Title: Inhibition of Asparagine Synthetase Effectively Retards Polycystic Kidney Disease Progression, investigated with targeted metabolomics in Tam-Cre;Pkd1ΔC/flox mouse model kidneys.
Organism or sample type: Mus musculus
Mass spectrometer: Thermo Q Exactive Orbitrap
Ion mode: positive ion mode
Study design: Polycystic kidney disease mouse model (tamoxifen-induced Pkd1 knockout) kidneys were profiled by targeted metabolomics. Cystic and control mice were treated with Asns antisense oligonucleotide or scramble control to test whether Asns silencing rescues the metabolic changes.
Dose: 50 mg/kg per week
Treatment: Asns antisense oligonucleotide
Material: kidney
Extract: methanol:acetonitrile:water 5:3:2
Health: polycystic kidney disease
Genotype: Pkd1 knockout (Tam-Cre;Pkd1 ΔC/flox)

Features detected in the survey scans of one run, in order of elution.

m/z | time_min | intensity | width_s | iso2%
521.327 | 2.29 | 8.4e5 | 1 | -
523.805 | 2.29 | 3.7e5 | 1 | -
571.429 | 2.29 | 2.5e5 | 3 | -
427.314 | 2.29 | 1.5e5 | 2 | -
651.686 | 2.29 | 1.1e5 | 2 | -
638.403 | 2.29 | 8.4e4 | 4 | -
602.448 | 2.29 | 7.3e4 | 2 | -
654.093 | 2.29 | 6.6e4 | 2 | -
144.066 | 2.29 | 5.6e4 | 3 | -
97.076 | 2.30 | 1.4e6 | 1 | -
128.118 | 2.30 | 1.2e6 | 1 | -
101.071 | 2.30 | 1.1e6 | 8 | -
111.092 | 2.30 | 1.0e6 | 1 | -
126.103 | 2.30 | 1.0e6 | 1 | -
122.071 | 2.30 | 7.4e5 | 4 | -
112.087 | 2.30 | 5.9e5 | 4 | -
499.314 | 2.30 | 4.8e5 | 1 | -
151.098 | 2.30 | 4.4e5 | 6 | -
501.792 | 2.30 | 4.3e5 | 1 | -
136.087 | 2.30 | 4.2e5 | 1 | -
115.050 | 2.30 | 4.0e5 | 8 | -
99.092 | 2.30 | 3.7e5 | 5 | -
138.103 | 2.30 | 3.3e5 | 1 | -
98.071 | 2.30 | 3.3e5 | 5 | -
70.065 | 2.30 | 2.7e5 | 1 | -
88.076 | 2.30 | 2.7e5 | 85 | -
115.087 | 2.30 | 2.2e5 | 2 | -
138.066 | 2.30 | 1.8e5 | 7 | -
91.054 | 2.30 | 1.6e5 | 4 | -
101.108 | 2.30 | 1.6e5 | 3 | -
137.082 | 2.30 | 1.5e5 | 2 | -
429.791 | 2.30 | 1.5e5 | 1 | -
142.098 | 2.30 | 1.4e5 | 8 | -
108.056 | 2.30 | 1.2e5 | 2 | -
623.090 | 2.30 | 1.1e5 | 2 | -
114.103 | 2.30 | 1.1e5 | 5 | -
255.232 | 2.30 | 1.1e5 | 2 | -
124.051 | 2.30 | 1.0e5 | 5 | -
119.082 | 2.30 | 9.8e4 | 4 | -
639.418 | 2.30 | 9.1e4 | 1 | -
558.421 | 2.30 | 9.0e4 | 2 | -
84.056 | 2.30 | 8.6e4 | 8 | -
134.071 | 2.30 | 8.6e4 | 3 | -
141.066 | 2.30 | 8.3e4 | 6 | -
162.090 | 2.30 | 8.0e4 | 7 | -
154.134 | 2.30 | 6.9e4 | 4 | -
156.077 | 2.30 | 6.6e4 | 12 | -
625.076 | 2.30 | 5.8e4 | 2 | -
180.990 | 2.30 | 5.2e4 | 12 | -
101.035 | 2.30 | 6.7e5 | 9 | -
936.568 | 2.30 | 2.8e5 | 1 | -
517.353 | 2.30 | 1.6e5 | 1 | -
479.778 | 2.30 | 1.2e5 | 2 | -
514.395 | 2.30 | 1.1e5 | 2 | -
624.742 | 2.30 | 1.1e5 | 2 | -
574.408 | 2.30 | 1.1e5 | 3 | -
608.414 | 2.30 | 1.0e5 | 2 | -
610.067 | 2.30 | 8.9e4 | 2 | -
116.071 | 2.30 | 8.6e4 | 15 | -
163.991 | 2.30 | 7.7e4 | 31 | -
732.548 | 2.30 | 7.1e4 | 1 | -
618.666 | 2.30 | 6.8e4 | 2 | -
372.293 | 2.30 | 5.9e4 | 1 | -
195.123 | 2.30 | 5.7e4 | 5 | -
91.505 | 2.30 | 5.4e4 | 2 | -
892.542 | 2.31 | 2.6e5 | 2 | -
748.544 | 2.31 | 1.3e5 | 1 | -
86.060 | 2.31 | 8.4e4 | 14 | -
495.340 | 2.31 | 3.4e5 | 1 | -
96.068 | 2.31 | 2.3e5 | 4 | -
497.818 | 2.31 | 1.7e5 | 1 | -
432.199 | 2.31 | 1.6e5 | 1 | -
897.498 | 2.31 | 1.2e5 | 1 | -
470.369 | 2.31 | 1.2e5 | 2 | -
597.891 | 2.31 | 9.9e4 | 2 | -
100.059 | 2.31 | 8.9e4 | 4 | -
149.095 | 2.31 | 8.5e4 | 5 | -
579.398 | 2.31 | 7.4e4 | 2 | -
619.905 | 2.31 | 6.9e4 | 3 | -
608.898 | 2.31 | 6.8e4 | 2 | -
771.450 | 2.31 | 6.6e4 | 1 | -
473.327 | 2.32 | 4.3e5 | 2 | -
848.516 | 2.32 | 3.9e5 | 1 | -
475.805 | 2.32 | 3.2e5 | 1 | -
704.516 | 2.32 | 1.9e5 | 2 | -
766.496 | 2.32 | 1.6e5 | 2 | -
853.471 | 2.32 | 1.1e5 | 1 | -
593.739 | 2.32 | 1.1e5 | 3 | -
810.523 | 2.32 | 9.7e4 | 2 | -
271.227 | 2.32 | 8.9e4 | 3 | -
596.653 | 2.32 | 8.4e4 | 1 | -
226.217 | 2.32 | 5.6e4 | 2 | -
804.490 | 2.32 | 4.2e5 | 2 | -
453.792 | 2.32 | 3.6e5 | 1 | -
722.469 | 2.32 | 2.9e5 | 2 | -
209.154 | 2.32 | 2.4e5 | 1 | -
451.314 | 2.32 | 2.0e5 | 1 | -
884.594 | 2.32 | 1.9e5 | 1 | -
524.275 | 2.32 | 1.2e5 | 2 | -
278.609 | 2.32 | 1.1e5 | 3 | -
809.445 | 2.32 | 1.1e5 | 1 | -
387.272 | 2.32 | 1.1e5 | 4 | -
727.424 | 2.32 | 1.1e5 | 2 | -
759.841 | 2.32 | 9.4e4 | 2 | -
574.640 | 2.32 | 8.8e4 | 3 | -
68.049 | 2.32 | 7.9e4 | 10 | -
552.395 | 2.32 | 7.3e4 | 3 | -
607.408 | 2.32 | 7.3e4 | 3 | -
561.041 | 2.32 | 6.0e4 | 2 | -
526.293 | 2.33 | 8.4e5 | 3 | 6
678.442 | 2.33 | 4.8e5 | 2 | -
760.463 | 2.33 | 4.5e5 | 1 | -
616.463 | 2.33 | 2.6e5 | 2 | -
660.490 | 2.33 | 2.2e5 | 2 | -
549.416 | 2.33 | 2.0e5 | 4 | -
683.398 | 2.33 | 1.7e5 | 2 | -
382.316 | 2.33 | 1.7e5 | 4 | -
745.499 | 2.33 | 1.1e5 | 3 | -
765.419 | 2.33 | 9.6e4 | 1 | -
574.389 | 2.33 | 9.2e4 | 2 | -
549.713 | 2.33 | 8.6e4 | 2 | -
579.063 | 2.33 | 7.5e4 | 3 | -
586.885 | 2.33 | 7.3e4 | 2 | -
596.402 | 2.33 | 6.8e4 | 2 | -
564.388 | 2.33 | 6.4e4 | 3 | -
548.275 | 2.33 | 5.7e4 | 2 | -
546.364 | 2.33 | 1.1e6 | 2 | 5
590.390 | 2.33 | 8.0e5 | 2 | 9
634.416 | 2.33 | 6.8e5 | 2 | 9
840.568 | 2.33 | 5.5e5 | 1 | -
845.523 | 2.33 | 1.6e5 | 1 | -
338.290 | 2.33 | 1.2e5 | 1 | -
243.135 | 2.33 | 9.8e4 | 1 | -
343.245 | 2.33 | 9.6e4 | 2 | -
585.646 | 2.33 | 9.3e4 | 3 | -
621.418 | 2.33 | 6.9e4 | 1 | -
702.214 | 2.33 | 6.7e4 | 2 | -
550.419 | 2.33 | 6.4e4 | 3 | -
112.528 | 2.33 | 6.2e4 | 10 | -
796.542 | 2.34 | 1.1e6 | 1 | 13
463.267 | 2.34 | 9.1e5 | 2 | -
502.338 | 2.34 | 8.9e5 | 2 | -
507.293 | 2.34 | 7.2e5 | 2 | -
458.311 | 2.34 | 5.5e5 | 2 | -
716.437 | 2.34 | 4.1e5 | 1 | -
419.240 | 2.34 | 3.9e5 | 2 | -
595.346 | 2.34 | 3.5e5 | 2 | -
801.497 | 2.34 | 3.3e5 | 1 | -
414.285 | 2.34 | 3.0e5 | 1 | -
639.372 | 2.34 | 2.5e5 | 2 | -
572.437 | 2.34 | 2.3e5 | 2 | -
299.219 | 2.34 | 1.5e5 | 2 | -
730.824 | 2.34 | 1.4e5 | 2 | -
721.392 | 2.34 | 1.2e5 | 1 | -
375.214 | 2.34 | 1.1e5 | 1 | -
551.894 | 2.34 | 1.0e5 | 4 | -
370.259 | 2.34 | 9.8e4 | 1 | -
732.477 | 2.34 | 9.0e4 | 2 | -
564.872 | 2.34 | 8.3e4 | 2 | -
563.382 | 2.34 | 8.3e4 | 3 | -
277.237 | 2.34 | 8.2e4 | 1 | -
431.778 | 2.34 | 6.7e4 | 1 | -
577.392 | 2.34 | 6.3e4 | 1 | -
585.395 | 2.34 | 6.2e4 | 2 | -
267.172 | 2.34 | 5.2e5 | 1 | -
551.319 | 2.34 | 4.7e5 | 2 | -
672.411 | 2.34 | 3.7e5 | 1 | -
528.411 | 2.34 | 2.3e5 | 2 | -
716.149 | 2.34 | 1.8e5 | 2 | -
111.522 | 2.34 | 1.2e5 | 1 | -
564.621 | 2.34 | 9.5e4 | 2 | -
716.483 | 2.34 | 9.4e4 | 2 | -
745.165 | 2.34 | 8.3e4 | 2 | -
746.818 | 2.34 | 8.1e4 | 2 | -
757.471 | 2.34 | 4.8e5 | 2 | -
235.169 | 2.34 | 2.9e5 | 1 | -
628.385 | 2.34 | 2.4e5 | 2 | -
773.445 | 2.34 | 1.1e5 | 1 | -
533.366 | 2.34 | 5.5e4 | 1 | -
300.290 | 2.35 | 1.3e5 | 3 | -
554.288 | 2.35 | 9.8e4 | 2 | -
713.445 | 2.35 | 1.1e6 | 1 | 9
200.201 | 2.35 | 3.2e5 | 1 | -
445.314 | 2.35 | 3.1e5 | 2 | -
729.419 | 2.35 | 2.6e5 | 1 | -
78.722 | 2.35 | 2.3e5 | 1 | -
715.814 | 2.35 | 2.0e5 | 2 | -
657.113 | 2.35 | 1.9e5 | 3 | -
701.139 | 2.35 | 1.9e5 | 3 | -
204.138 | 2.35 | 1.5e5 | 1 | -
584.358 | 2.35 | 1.5e5 | 1 | -
529.881 | 2.35 | 1.2e5 | 4 | -
540.332 | 2.35 | 1.2e5 | 1 | -
702.791 | 2.35 | 1.2e5 | 2 | -
717.466 | 2.35 | 8.3e4 | 1 | -
732.142 | 2.35 | 7.4e4 | 1 | -
422.348 | 2.35 | 7.0e4 | 1 | -
731.606 | 2.35 | 6.0e4 | 2 | -
468.389 | 2.35 | 5.3e4 | 2 | -
440.358 | 2.36 | 7.2e5 | 2 | -
417.345 | 2.36 | 5.3e5 | 1 | -
162.104 | 2.36 | 4.2e5 | 2 | -
198.185 | 2.36 | 4.1e5 | 1 | -
73.830 | 2.36 | 4.1e5 | 1 | -
452.373 | 2.36 | 3.5e5 | 3 | -
379.305 | 2.36 | 3.1e5 | 2 | -
685.393 | 2.36 | 3.1e5 | 1 | -
527.403 | 2.36 | 2.7e5 | 3 | -
671.788 | 2.36 | 1.9e5 | 3 | -
686.464 | 2.36 | 1.8e5 | 2 | -
688.115 | 2.36 | 1.6e5 | 1 | -
365.136 | 2.36 | 1.6e5 | 1 | -
692.495 | 2.36 | 1.5e5 | 1 | -
385.346 | 2.36 | 1.2e5 | 7 | -
163.075 | 2.36 | 6.8e4 | 1 | -
112.520 | 2.36 | 6.0e4 | 2 | -
68.938 | 2.36 | 5.4e5 | 1 | -
641.366 | 2.36 | 3.8e5 | 1 | -
424.363 | 2.36 | 2.2e5 | 2 | -
648.468 | 2.36 | 2.1e5 | 1 | -
69.049 | 2.36 | 1.9e5 | 1 | -
673.440 | 2.36 | 1.8e5 | 3 | -
603.411 | 2.36 | 1.6e5 | 1 | -
286.310 | 2.36 | 1.4e5 | 5 | -
111.522 | 2.36 | 1.4e5 | 2 | -
675.426 | 2.36 | 6.2e4 | 2 | -
380.337 | 2.37 | 6.0e5 | 2 | -
161.082 | 2.37 | 3.3e5 | 1 | -
96.056 | 2.37 | 1.9e5 | 5 | -
175.098 | 2.37 | 1.7e5 | 3 | -
658.765 | 2.37 | 1.4e5 | 2 | -
137.082 | 2.37 | 1.1e5 | 5 | -
114.103 | 2.37 | 1.1e5 | 4 | -
209.154 | 2.37 | 9.4e4 | 1 | -
104.107 | 2.37 | 8.4e4 | 3 | -
114.066 | 2.37 | 7.4e4 | 7 | -
291.253 | 2.37 | 9.5e5 | 2 | -
123.079 | 2.37 | 7.5e5 | 2 | -
597.340 | 2.37 | 4.4e5 | 1 | -
604.442 | 2.37 | 3.0e5 | 1 | -
96.068 | 2.37 | 2.8e5 | 2 | -
336.311 | 2.37 | 2.7e5 | 2 | -
378.321 | 2.37 | 2.6e5 | 2 | -
334.295 | 2.37 | 2.3e5 | 2 | -
559.384 | 2.37 | 2.2e5 | 1 | -
657.447 | 2.37 | 2.1e5 | 2 | -
642.437 | 2.37 | 2.0e5 | 3 | -
72.044 | 2.37 | 1.4e5 | 3 | -
558.400 | 2.37 | 1.4e5 | 1 | -
135.079 | 2.37 | 1.4e5 | 8 | -
373.235 | 2.37 | 8.5e4 | 1 | -
125.084 | 2.37 | 7.3e4 | 4 | -
409.196 | 2.37 | 6.0e4 | 9 | -
308.280 | 2.38 | 1.3e6 | 2 | -
560.416 | 2.38 | 5.0e5 | 1 | -
553.314 | 2.38 | 3.8e5 | 1 | -
515.358 | 2.38 | 2.8e5 | 1 | -
629.748 | 2.38 | 1.3e5 | 3 | -
118.050 | 2.38 | 7.2e4 | 6 | -
421.233 | 2.38 | 9.7e5 | 1 | -
613.086 | 2.38 | 2.8e5 | 2 | -
372.347 | 2.38 | 2.5e5 | 4 | -
615.073 | 2.38 | 1.7e5 | 2 | -
158.096 | 2.38 | 1.7e5 | 112 | -
659.433 | 2.38 | 1.1e5 | 2 | -
90.008 | 2.38 | 1.0e5 | 4 | -
530.382 | 2.38 | 8.4e4 | 3 | -
789.620 | 2.38 | 8.4e4 | 5 | -
247.227 | 2.38 | 7.9e4 | 1 | -
180.990 | 2.38 | 6.4e4 | 4 | -
853.555 | 2.38 | 6.2e4 | 10 | -
202.078 | 2.38 | 1.0e6 | 76 | -
472.363 | 2.38 | 1.0e6 | 1 | -
516.390 | 2.38 | 6.8e5 | 1 | -
470.348 | 2.38 | 4.2e5 | 1 | -
509.288 | 2.38 | 3.4e5 | 1 | -
471.332 | 2.38 | 3.2e5 | 1 | -
514.374 | 2.38 | 2.7e5 | 1 | -
221.154 | 2.38 | 2.4e5 | 1 | -
644.089 | 2.38 | 1.6e5 | 2 | -
269.209 | 2.38 | 9.9e4 | 2 | -
813.685 | 2.38 | 6.1e4 | 2 | -
383.279 | 2.39 | 9.9e5 | 1 | -
428.337 | 2.39 | 9.0e5 | 1 | -
427.305 | 2.39 | 5.3e5 | 1 | -
465.261 | 2.39 | 3.2e5 | 1 | -
629.414 | 2.39 | 2.1e5 | 2 | -
627.762 | 2.39 | 1.9e5 | 2 | -
630.083 | 2.39 | 1.1e5 | 2 | -
160.112 | 2.39 | 8.4e4 | 6 | -
705.437 | 2.39 | 8.2e4 | 1 | -
152.995 | 2.39 | 5.7e4 | 2 | -
478.322 | 2.39 | 7.1e5 | 5 | 9
426.321 | 2.39 | 4.7e5 | 1 | -
384.311 | 2.39 | 4.6e5 | 1 | -
227.128 | 2.39 | 2.3e5 | 1 | -
583.736 | 2.39 | 2.3e5 | 2 | -
614.738 | 2.39 | 2.1e5 | 2 | -
505.390 | 2.39 | 1.9e5 | 4 | -
377.209 | 2.39 | 1.7e5 | 1 | -
382.295 | 2.40 | 3.1e5 | 1 | -
661.411 | 2.40 | 2.2e5 | 1 | -
600.063 | 2.40 | 1.8e5 | 2 | -
598.411 | 2.40 | 1.7e5 | 3 | -
288.199 | 2.40 | 1.5e5 | 2 | -
507.867 | 2.40 | 1.0e5 | 4 | -
683.424 | 2.40 | 9.8e4 | 1 | -
387.214 | 2.40 | 7.0e4 | 8 | -
533.366 | 2.40 | 5.9e4 | 1 | -
110.071 | 2.40 | 1.4e6 | 4 | -
239.664 | 2.40 | 3.6e5 | 4 | -
837.620 | 2.40 | 6.8e4 | 7 | -
555.054 | 2.40 | 6.4e4 | 3 | -
256.300 | 2.40 | 5.7e4 | 8 | -
867.088 | 2.40 | 5.3e4 | 2 | -
279.159 | 2.41 | 9.3e5 | 1 | -
126.103 | 2.41 | 8.4e5 | 4 | -
149.023 | 2.41 | 3.0e5 | 1 | -
484.385 | 2.41 | 2.4e5 | 1 | -
639.398 | 2.41 | 2.2e5 | 2 | -
585.387 | 2.41 | 1.4e5 | 3 | -
570.712 | 2.41 | 1.4e5 | 2 | -
641.876 | 2.41 | 1.3e5 | 1 | -
556.036 | 2.41 | 1.1e5 | 3 | -
205.086 | 2.41 | 1.1e5 | 1 | -
546.374 | 2.41 | 9.5e4 | 1 | -
489.340 | 2.41 | 5.9e4 | 2 | -
617.385 | 2.41 | 3.4e5 | 1 | -
569.060 | 2.41 | 2.2e5 | 2 | -
584.070 | 2.41 | 1.3e5 | 3 | -
524.360 | 2.41 | 8.7e4 | 2 | -
823.063 | 2.41 | 7.2e4 | 1 | -
619.862 | 2.42 | 1.7e5 | 1 | -
595.372 | 2.42 | 3.6e5 | 1 | -
177.164 | 2.42 | 3.1e5 | 1 | -
554.385 | 2.42 | 1.4e5 | 3 | -
598.351 | 2.42 | 1.4e5 | 1 | -
502.348 | 2.42 | 1.0e5 | 2 | -
564.388 | 2.42 | 9.2e4 | 1 | -
208.156 | 2.42 | 6.0e4 | 11 | -
573.358 | 2.43 | 3.2e5 | 1 | -
575.836 | 2.43 | 2.4e5 | 1 | -
195.174 | 2.43 | 2.3e5 | 1 | -
70.065 | 2.43 | 2.2e5 | 5 | -
131.082 | 2.43 | 2.1e5 | 7 | -
539.709 | 2.43 | 1.4e5 | 3 | -
648.432 | 2.43 | 1.2e5 | 1 | -
478.293 | 2.43 | 1.2e5 | 4 | -
258.243 | 2.43 | 9.6e4 | 3 | -
371.101 | 2.43 | 8.7e4 | 5 | -
480.335 | 2.43 | 7.8e4 | 1 | -
204.124 | 2.43 | 7.3e4 | 4 | -
414.358 | 2.43 | 6.6e4 | 5 | -
504.826 | 2.43 | 5.6e4 | 2 | -
551.345 | 2.43 | 3.3e5 | 1 | -
530.288 | 2.43 | 1.9e5 | 2 | -
366.321 | 2.43 | 1.7e5 | 4 | -
604.406 | 2.43 | 1.5e5 | 1 | -
240.166 | 2.43 | 1.2e5 | 5 | -
852.552 | 2.43 | 1.1e5 | 22 | -
541.361 | 2.43 | 1.1e5 | 2 | -
485.854 | 2.43 | 1.0e5 | 4 | -
349.295 | 2.43 | 9.7e4 | 3 | -
410.348 | 2.43 | 9.6e4 | 4 | -
328.385 | 2.43 | 9.0e4 | 5 | -
526.686 | 2.43 | 8.6e4 | 2 | -
415.303 | 2.43 | 7.8e4 | 4 | -
778.536 | 2.43 | 7.3e4 | 5 | -
525.034 | 2.43 | 6.3e4 | 4 | -
130.134 | 2.43 | 5.8e4 | 5 | -
800.547 | 2.43 | 5.5e4 | 2 | -
553.823 | 2.43 | 2.5e5 | 2 | -
371.277 | 2.43 | 1.8e5 | 4 | -
734.509 | 2.43 | 6.3e4 | 3 | -
460.799 | 2.43 | 5.5e4 | 1 | -
531.810 | 2.44 | 1.2e5 | 1 | -
322.295 | 2.44 | 8.7e4 | 4 | -
658.474 | 2.44 | 8.2e4 | 1 | -
483.376 | 2.44 | 7.9e4 | 5 | -
522.014 | 2.44 | 6.7e4 | 1 | -
305.269 | 2.44 | 6.4e4 | 4 | -
176.119 | 2.44 | 5.8e4 | 1 | -
512.010 | 2.44 | 5.4e4 | 2 | -
327.381 | 2.44 | 7.0e5 | 5 | -
560.379 | 2.44 | 1.7e5 | 1 | -
756.521 | 2.44 | 6.2e4 | 3 | -
614.448 | 2.45 | 9.8e4 | 1 | -
104.107 | 2.45 | 5.8e4 | 1 | -
235.169 | 2.45 | 5.7e4 | 1 | -
516.353 | 2.45 | 1.7e5 | 2 | -
524.275 | 2.45 | 1.3e5 | 4 | -
521.309 | 2.45 | 8.9e4 | 1 | -
952.579 | 2.45 | 8.8e4 | 1 | -
690.482 | 2.45 | 6.5e4 | 3 | -
570.421 | 2.46 | 1.4e5 | 1 | -
111.522 | 2.46 | 8.3e4 | 3 | -
398.363 | 2.46 | 6.1e4 | 6 | -
502.293 | 2.46 | 1.0e6 | 4 | 4
472.327 | 2.46 | 2.0e5 | 1 | -
526.395 | 2.46 | 2.0e5 | 1 | -
